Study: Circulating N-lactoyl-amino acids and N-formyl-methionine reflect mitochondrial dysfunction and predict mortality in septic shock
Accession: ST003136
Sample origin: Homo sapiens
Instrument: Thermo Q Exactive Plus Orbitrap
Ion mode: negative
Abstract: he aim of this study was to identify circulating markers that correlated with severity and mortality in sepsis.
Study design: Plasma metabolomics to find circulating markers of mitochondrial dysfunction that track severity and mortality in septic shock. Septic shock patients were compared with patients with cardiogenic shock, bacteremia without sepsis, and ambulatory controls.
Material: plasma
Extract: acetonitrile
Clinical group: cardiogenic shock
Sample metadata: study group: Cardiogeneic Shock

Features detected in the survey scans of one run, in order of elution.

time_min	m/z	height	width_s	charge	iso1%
3.21	111.020	7.2e5	6	-	-
3.21	208.845	3.9e5	12	-	-
3.21	135.895	3.2e5	15	-	-
3.21	280.036	2.8e5	8	-	-
3.21	123.902	1.3e5	19	-	-
3.21	245.139	1.2e5	13	-	-
3.21	281.020	1.1e5	6	-	-
3.21	349.669	7.1e4	6	-	-
3.21	171.832	7.1e4	14	-	-
3.21	247.023	6.8e4	6	-	-
3.21	373.102	6.8e4	13	-	-
3.21	340.737	6.2e4	12	-	-
3.21	442.677	5.6e4	6	-	-
3.21	134.074	4.6e4	7	-	-
3.21	199.011	4.2e4	5	-	-
3.21	222.077	4.0e4	11	-	-
3.23	210.842	6.1e5	9	-	-
3.23	270.798	6.0e5	11	-	-
3.23	108.902	5.8e5	15	-	-
3.23	266.804	5.0e5	11	-	-
3.23	149.045	4.4e5	12	-	-
3.23	293.997	3.2e5	9	-	-
3.23	212.839	2.8e5	11	-	-
3.23	286.772	2.3e5	11	-	-
3.23	328.757	2.2e5	11	-	-
3.23	245.026	2.2e5	7	-	-
3.23	197.068	2.1e5	9	-	-
3.23	144.045	1.8e5	8	-	-
3.23	257.079	1.7e5	13	-	-
3.23	476.182	1.5e5	9	1	31
3.23	617.217	1.2e5	8	1	47
3.23	288.770	1.2e5	7	-	-
3.23	300.068	1.1e5	13	-	-
3.23	169.834	1.1e5	15	-	-
3.23	520.165	1.1e5	13	-	-
3.23	257.151	1.1e5	13	-	-
3.23	264.018	1.1e5	12	-	-
3.23	301.051	1.0e5	14	-	-
3.23	384.718	9.3e4	11	-	-
3.23	228.813	8.9e4	9	-	-
3.23	402.689	8.7e4	11	-	-
3.23	291.075	8.3e4	8	-	-
3.23	400.692	8.1e4	11	-	-
3.23	273.057	7.6e4	12	-	-
3.23	200.056	7.1e4	6	-	-
3.23	291.112	6.8e4	8	-	-
3.23	122.976	6.5e4	14	-	-
3.23	158.871	6.5e4	12	-	-
3.23	315.164	6.3e4	7	-	-
3.23	199.007	6.0e4	14	-	-
3.23	142.999	5.7e4	15	-	-
3.23	132.045	5.6e4	7	-	-
3.23	173.057	5.5e4	12	-	-
3.23	464.302	5.1e4	6	-	-
3.23	187.134	5.0e4	9	-	-
3.23	196.843	4.7e4	8	-	-
3.23	446.671	4.4e4	9	-	-
3.23	331.150	4.2e4	7	-	-
3.23	273.038	4.0e4	13	-	-
3.25	268.801	8.2e5	11	-	-
3.25	193.062	5.0e5	11	1	14
3.25	98.967	5.0e5	11	-	-
3.25	488.193	4.1e5	13	1	32
3.25	265.061	3.4e5	12	-	-
3.25	261.087	3.2e5	7	-	-
3.25	170.997	3.2e5	11	-	-
3.25	145.014	3.2e5	14	-	-
3.25	284.775	3.0e5	11	-	-
3.25	326.760	2.6e5	11	-	-
3.25	219.037	2.1e5	11	-	-
3.25	282.778	2.1e5	9	-	-
3.25	226.816	2.0e5	9	-	-
3.25	371.105	1.9e5	14	-	-
3.25	179.048	1.6e5	9	-	-
3.25	272.795	1.6e5	12	-	-
3.25	343.995	1.5e5	17	-	-
3.25	275.036	1.5e5	14	-	-
3.25	342.734	1.4e5	9	-	-
3.25	324.762	1.4e5	11	-	-
3.25	329.152	1.4e5	12	-	-
3.25	197.032	1.3e5	8	-	-
3.25	211.061	1.3e5	8	-	-
3.25	344.731	1.3e5	9	-	-
3.25	398.105	1.2e5	12	-	-
3.25	219.024	1.2e5	12	-	-
3.25	199.002	1.1e5	11	-	-
3.25	224.819	1.1e5	13	-	-
3.25	166.860	1.1e5	11	-	-
3.25	433.236	1.0e5	14	-	-
3.25	386.716	1.0e5	11	-	-
3.25	330.754	9.2e4	9	-	-
3.25	186.041	8.6e4	9	-	-
3.25	142.015	8.4e4	18	-	-
3.25	77.040	7.9e4	9	-	-
3.25	110.036	7.8e4	13	-	-
3.25	277.033	7.8e4	12	-	-
3.25	217.012	7.7e4	13	-	-
3.25	83.014	7.5e4	13	-	-
3.25	495.297	7.5e4	21	-	-
3.25	444.674	7.3e4	11	-	-
3.25	194.906	7.1e4	13	-	-
3.25	388.713	7.0e4	8	-	-
3.25	135.971	6.9e4	20	-	-
3.25	526.248	6.7e4	9	-	-
3.25	236.057	6.7e4	12	-	-
3.25	249.088	6.7e4	13	-	-
3.25	170.855	6.5e4	7	-	-
3.25	214.837	6.4e4	11	-	-
3.25	302.065	6.3e4	12	-	-
3.25	152.035	6.3e4	8	-	-
3.25	300.749	6.2e4	14	-	-
3.25	281.115	5.9e4	6	-	-
3.25	460.648	5.9e4	8	-	-
3.25	159.845	5.8e4	14	-	-
3.25	291.083	5.8e4	15	-	-
3.25	462.645	5.7e4	8	-	-
3.25	180.067	5.4e4	8	-	-
3.25	271.192	4.9e4	6	-	-
3.25	125.900	4.6e4	19	-	-
3.25	269.176	4.4e4	6	-	-
3.25	82.030	4.2e4	12	-	-
3.25	221.971	3.9e4	14	-	-
3.25	144.030	3.9e4	7	-	-
3.25	302.746	3.7e4	8	-	-
3.25	458.651	3.4e4	7	-	-
3.27	162.839	7.6e5	24	-	-
3.27	160.842	7.1e5	25	-	-
3.27	267.109	7.1e5	11	1	13
3.27	99.009	5.5e5	14	-	-
3.27	71.014	5.0e5	15	-	-
3.27	220.971	3.9e5	15	-	-
3.27	113.049	3.8e5	9	-	-
3.27	217.027	3.8e5	12	-	-
3.27	110.899	3.5e5	16	-	-
3.27	166.835	1.8e5	15	-	-
3.27	164.836	1.6e5	28	-	-
3.27	182.032	1.5e5	13	-	-
3.27	132.900	1.4e5	15	-	-
3.27	271.041	1.3e5	13	-	-
3.27	181.059	1.2e5	12	-	-
3.27	166.984	1.1e5	17	-	-
3.27	137.892	1.1e5	14	-	-
3.27	207.087	9.9e4	11	-	-
3.27	342.078	8.7e4	12	-	-
3.27	181.042	8.7e4	12	-	-
3.27	186.077	7.7e4	12	-	-
3.27	189.004	6.5e4	14	-	-
3.27	309.102	6.1e4	9	-	-
3.27	262.060	5.8e4	11	-	-
3.27	215.092	5.7e4	11	-	-
3.27	140.035	5.6e4	9	-	-
3.27	327.067	5.5e4	12	-	-
3.27	158.847	5.4e4	22	-	-
3.27	204.030	5.4e4	8	-	-
3.27	442.142	5.1e4	15	-	-
3.27	469.142	5.0e4	12	-	-
3.27	294.179	4.7e4	11	-	-
3.27	191.031	4.5e4	17	-	-
3.27	346.728	4.5e4	9	-	-
3.27	296.990	4.0e4	6	-	-
3.29	161.009	5.9e5	15	1	7
3.29	190.054	5.1e5	13	-	-
3.29	162.842	4.7e5	17	-	-
3.29	164.840	4.0e5	18	-	-
3.29	315.042	3.2e5	18	-	-
3.29	135.045	2.5e5	11	-	-
3.29	112.055	2.2e5	9	-	-
3.29	163.040	2.2e5	12	-	-
3.29	158.939	2.0e5	14	-	-
3.29	188.093	1.8e5	14	-	-
3.29	149.025	1.7e5	8	-	-
3.29	175.001	1.3e5	8	-	-
3.29	151.113	1.2e5	11	-	-
3.29	267.135	1.2e5	14	-	-
3.29	172.098	1.1e5	28	-	-
3.29	168.832	1.0e5	14	-	-
3.29	292.071	9.1e4	9	-	-
3.29	167.108	9.1e4	15	-	-
3.29	184.005	8.4e4	7	-	-
3.29	186.002	8.3e4	6	-	-
3.29	112.896	7.3e4	13	-	-
3.29	277.096	7.3e4	15	-	-
3.29	151.022	6.9e4	7	-	-
3.29	277.073	6.6e4	9	-	-
3.29	240.028	6.6e4	9	-	-
3.29	133.014	6.1e4	9	-	-
3.29	241.031	5.6e4	11	-	-
3.29	173.039	5.3e4	23	-	-
3.29	202.961	4.7e4	15	-	-
3.29	255.114	3.6e4	26	-	-
3.31	197.046	3.6e5	13	1	12
3.31	115.004	1.5e5	18	-	-
3.31	222.968	1.5e5	17	-	-
3.31	230.086	9.6e4	30	-	-
3.31	134.865	7.9e4	48	-	-
3.31	175.025	7.8e4	19	-	-
3.31	258.992	7.4e4	13	-	-
3.31	231.028	7.3e4	14	-	-
3.31	90.010	6.5e4	70	-	-
3.31	250.982	6.5e4	14	-	-
3.31	279.099	6.0e4	9	-	-
3.31	239.216	5.8e4	13	-	-
3.31	225.065	4.9e4	7	-	-
3.31	311.078	4.6e4	9	-	-
3.31	134.038	4.4e4	9	-	-
3.33	185.022	3.7e5	12	-	-
3.33	200.035	2.8e5	8	-	-
3.33	172.062	2.6e5	31	-	-
3.33	214.997	1.9e5	17	-	-
3.33	132.868	1.6e5	45	-	-
3.33	277.090	1.1e5	12	-	-
3.33	202.032	9.8e4	7	-	-
3.33	347.038	8.4e4	8	-	-
3.33	209.934	8.0e4	14	-	-
3.33	200.986	6.8e4	15	-	-
3.33	167.002	5.8e4	21	-	-
3.33	196.986	5.8e4	11	-	-
3.33	173.968	5.5e4	8	-	-
3.33	246.044	5.4e4	17	-	-
3.33	280.938	5.4e4	15	-	-
3.33	220.061	5.3e4	11	-	-
3.33	275.982	5.0e4	12	-	-
3.33	119.050	4.3e4	6	-	-
3.33	279.087	3.7e4	7	-	-
3.35	208.935	6.9e5	15	-	-
3.35	528.264	6.2e5	11	1	31
3.35	330.919	5.1e5	13	1	24
3.35	252.942	4.6e5	37	-	-
3.35	210.932	2.8e5	13	-	-
3.35	312.909	2.3e5	17	1	24
3.35	276.978	2.1e5	14	1	24
3.35	187.019	1.6e5	8	-	-
3.35	329.923	1.1e5	13	-	-
3.35	253.942	8.3e4	39	-	-
3.35	161.842	6.8e4	22	-	-
3.35	311.912	5.5e4	11	-	-
3.35	314.151	4.1e4	39	-	-
3.35	361.151	3.1e4	11	-	-
3.37	346.092	1.3e5	8	-	-
3.37	253.019	1.3e5	11	-	-
3.37	216.993	5.2e4	14	-	-
3.37	348.090	4.4e4	8	-	-
3.37	286.912	3.8e4	15	-	-
3.39	276.932	1.1e5	25	-	-
3.39	310.116	1.0e5	10	-	-
3.39	172.958	7.8e4	36	-	-
3.39	367.055	7.4e4	8	-	-
3.39	257.925	5.8e4	29	-	-
3.39	276.055	5.5e4	10	-	-
3.39	250.945	4.0e4	22	-	-
3.41	162.042	8.4e4	13	-	-
3.41	385.028	6.6e4	7	-	-
3.43	245.078	4.0e5	9	1	10
3.43	258.921	2.6e5	31	-	-
3.43	305.099	6.3e4	7	-	-
3.43	242.985	3.7e4	13	-	-
3.45	114.031	2.5e5	9	-	-
3.45	158.119	9.5e4	9	-	-
3.45	137.036	8.9e4	16	-	-
3.45	583.257	7.4e4	7	1	43
3.45	195.010	6.7e4	9	-	-
3.45	232.925	5.2e4	21	-	-
3.45	248.024	4.9e4	11	-	-
3.45	158.034	4.1e4	6	-	-
3.45	337.168	3.0e4	10	-	-
3.47	305.055	6.3e5	10	1	12
3.47	193.013	2.1e5	9	-	-
3.47	293.055	2.0e5	10	1	11
3.47	97.005	1.6e5	9	-	-
3.47	259.921	4.8e4	28	-	-
3.51	663.231	3.2e4	5	-	-
3.53	599.321	1.7e5	5	1	23
3.53	411.108	1.3e5	9	-	-
3.53	621.305	1.1e5	5	-	-
3.53	643.290	5.2e4	5	-	-
3.53	336.160	5.2e4	9	2	42
3.53	413.105	3.8e4	9	-	-
3.55	215.015	3.8e5	9	1	8
3.55	597.306	2.8e5	5	1	29
3.55	332.077	4.4e4	10	-	-
3.55	694.001	3.5e4	24	-	-
3.57	595.290	5.8e5	5	1	33
3.59	156.103	5.7e4	7	-	-
3.59	571.289	4.1e4	5	-	-
3.61	262.621	3.8e5	6	2	35
3.61	180.053	1.6e5	9	-	-
3.61	156.067	1.2e5	34	-	-
3.61	526.248	1.1e5	6	-	-
3.61	183.052	1.1e5	10	-	-
3.61	200.951	5.6e4	26	-	-
3.61	204.030	3.3e4	15	-	-
3.63	243.135	6.4e5	6	1	11
3.63	264.626	2.5e5	5	-	-
3.63	217.062	1.0e5	20	-	-
3.63	199.954	9.6e4	26	-	-
3.63	282.991	9.4e4	10	-	-
3.63	108.920	7.9e4	26	-	-
3.63	218.991	6.0e4	9	-	-
3.63	328.484	4.6e4	12	-	-
3.63	304.660	4.0e4	5	-	-
3.63	497.659	3.3e4	6	-	-
3.63	248.064	3.1e4	6	-	-
3.63	94.030	3.1e4	19	-	-
3.65	139.985	5.7e5	10	-	-
3.65	277.074	3.9e5	5	-	-
3.65	197.958	1.9e5	31	-	-
3.65	252.088	1.3e5	6	-	-
3.65	167.035	1.2e5	9	-	-
3.65	280.993	9.6e4	9	-	-
3.65	318.968	8.8e4	7	-	-
3.65	350.088	8.1e4	5	-	-
3.65	316.970	6.6e4	6	-	-
3.65	99.926	5.9e4	27	-	-
3.65	138.056	5.3e4	17	-	-
3.65	91.967	4.9e4	25	-	-
3.65	560.284	4.0e4	5	-	-
3.65	323.668	3.9e4	10	-	-
3.65	138.988	3.7e4	15	-	-
3.65	695.333	3.5e4	14	-	-
3.65	302.928	3.2e4	17	-	-
3.65	477.187	2.9e4	5	-	-
3.68	198.954	8.3e5	29	-	-
3.68	145.062	6.5e5	6	-	-
3.68	299.081	3.4e5	6	-	-
3.68	89.970	2.4e5	27	-	-
3.68	611.381	2.1e5	9	1	35
3.68	74.940	2.0e5	27	-	-
3.68	301.078	1.1e5	7	-	-
3.68	134.013	5.3e4	10	-	-
3.68	836.009	5.3e4	10	-	-
3.68	317.668	4.9e4	6	-	-
3.68	840.003	4.8e4	14	-	-
3.68	498.326	4.7e4	7	-	-
3.68	695.998	4.4e4	12	-	-
3.68	331.480	4.2e4	21	-	-
3.68	218.941	3.6e4	15	-	-
3.68	110.917	3.4e4	19	-	-
3.68	242.961	3.3e4	17	-	-
3.70	70.946	8.3e5	27	-	-
3.70	140.976	5.1e5	26	1	9
3.70	87.973	3.5e5	27	-	-
3.70	195.976	2.4e5	27	-	-
3.70	302.115	2.4e5	5	-	-
3.70	193.979	1.9e5	27	-	-
3.70	127.015	1.8e5	17	-	-
3.70	215.010	1.8e5	222	-	-
3.70	144.970	1.6e5	26	-	-
3.70	125.946	1.2e5	27	-	-
3.70	123.949	1.1e5	28	-	-
3.70	197.973	1.1e5	30	-	-
3.70	127.051	9.6e4	11	-	-
3.70	288.779	9.0e4	16	-	-
3.70	106.923	8.4e4	28	-	-
3.70	494.150	8.3e4	6	-	-
3.70	150.056	8.2e4	16	-	-
3.70	168.030	7.5e4	7	-	-
3.70	291.210	7.4e4	7	-	-
3.70	296.617	6.7e4	7	-	-
3.70	171.066	6.6e4	17	-	-
3.70	211.061	6.2e4	9	-	-
3.70	330.481	5.4e4	14	-	-
3.70	133.061	5.3e4	12	-	-
3.70	355.985	4.6e4	7	-	-
3.70	693.336	3.8e4	14	-	-
3.70	696.665	3.8e4	9	-	-
3.70	170.046	3.5e4	11	-	-
3.72	128.035	7.7e5	10	-	-
3.72	112.986	7.5e5	11	-	-
3.72	112.999	6.5e5	10	1	9
3.72	131.035	5.8e5	10	1	6
3.72	166.018	5.6e5	6	-	-
3.72	145.051	4.7e5	9	-	-
3.72	158.082	4.4e5	6	-	-
3.72	105.019	4.1e5	10	-	-
3.72	126.031	3.5e5	12	-	-
3.72	311.071	3.2e5	6	-	-
3.72	119.045	3.2e5	15	-	-
3.72	159.066	3.1e5	10	-	-
3.72	279.233	3.1e5	15	1	20
3.72	283.083	2.7e5	5	-	-
3.72	182.028	2.7e5	5	-	-
3.72	173.082	2.6e5	10	-	-
3.72	130.051	2.5e5	13	-	-
3.72	187.098	2.4e5	10	-	-
3.72	217.035	2.3e5	5	-	-
3.72	108.030	2.1e5	10	-	-
3.72	481.245	2.1e5	7	1	28
3.72	196.029	2.1e5	6	-	-
3.72	222.077	2.0e5	5	-	-
3.72	167.066	1.8e5	9	-	-
3.72	112.015	1.7e5	13	-	-
3.72	257.176	1.6e5	5	-	-
3.72	137.024	1.5e5	15	-	-
3.72	297.062	1.4e5	7	-	-
3.72	337.168	1.3e5	7	1	35
3.72	143.035	1.2e5	9	-	-
3.72	245.013	1.2e5	5	-	-
3.72	201.113	1.1e5	7	-	-
3.72	157.062	1.0e5	9	-	-
3.72	88.041	9.9e4	20	-	-
